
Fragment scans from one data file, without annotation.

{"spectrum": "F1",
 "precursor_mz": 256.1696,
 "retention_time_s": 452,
 "Mz": [167.085, 165.070, 152.062],
 "rel_int": [999, 50, 40]}
